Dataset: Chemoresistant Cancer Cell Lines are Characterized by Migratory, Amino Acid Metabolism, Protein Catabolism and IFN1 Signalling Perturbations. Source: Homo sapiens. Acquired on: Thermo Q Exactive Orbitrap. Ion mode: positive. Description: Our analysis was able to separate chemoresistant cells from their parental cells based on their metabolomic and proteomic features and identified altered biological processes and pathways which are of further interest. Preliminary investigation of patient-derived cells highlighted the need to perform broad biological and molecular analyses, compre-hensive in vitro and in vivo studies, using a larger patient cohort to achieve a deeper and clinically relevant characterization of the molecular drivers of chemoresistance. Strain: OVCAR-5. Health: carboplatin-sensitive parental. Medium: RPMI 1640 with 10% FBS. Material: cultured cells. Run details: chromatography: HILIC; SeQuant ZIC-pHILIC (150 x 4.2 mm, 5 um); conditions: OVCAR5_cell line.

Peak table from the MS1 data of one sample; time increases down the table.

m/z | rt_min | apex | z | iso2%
600.405 | 19.54 | 6.0e5 | - | -
211.913 | 19.58 | 5.6e5 | - | -
618.199 | 19.61 | 1.4e6 | - | -
599.402 | 19.61 | 1.3e6 | - | -
598.068 | 19.61 | 5.7e5 | - | -
711.864 | 19.64 | 5.6e5 | - | -
618.073 | 19.69 | 2.1e6 | - | -
146.961 | 19.69 | 6.5e5 | - | -
706.225 | 19.70 | 1.0e6 | - | -
714.560 | 19.70 | 6.2e5 | - | -
145.029 | 19.72 | 7.0e5 | - | -
617.948 | 19.74 | 1.9e6 | - | -
145.005 | 19.74 | 1.0e6 | - | -
617.823 | 19.75 | 1.5e6 | - | -
462.350 | 19.77 | 5.8e5 | - | -
144.959 | 19.78 | 9.1e5 | - | -
766.697 | 19.80 | 9.1e5 | - | -
618.449 | 19.83 | 7.5e5 | - | -
146.985 | 19.84 | 1.6e6 | - | -
250.038 | 19.84 | 1.2e6 | - | -
618.324 | 19.84 | 1.0e6 | - | -
711.935 | 19.84 | 1.0e6 | - | -
706.368 | 19.84 | 8.6e5 | - | -
617.697 | 19.84 | 6.2e5 | - | -
766.776 | 19.86 | 6.0e5 | - | -
705.938 | 19.90 | 8.4e5 | - | -
146.968 | 19.93 | 6.7e5 | - | -
766.622 | 19.93 | 5.6e5 | - | -
145.006 | 19.98 | 8.0e5 | - | -
617.948 | 20.00 | 1.5e6 | - | -
712.149 | 20.00 | 9.6e5 | - | -
277.229 | 20.00 | 6.0e5 | - | -
617.823 | 20.01 | 1.6e6 | - | -
709.792 | 20.03 | 2.3e6 | - | -
706.225 | 20.07 | 7.8e5 | - | -
827.922 | 20.09 | 1.1e6 | - | -
195.122 | 20.09 | 6.4e5 | - | -
178.086 | 20.10 | 7.8e5 | - | -
706.082 | 20.13 | 9.2e5 | - | -
308.091 | 20.16 | 1.1e6 | - | -
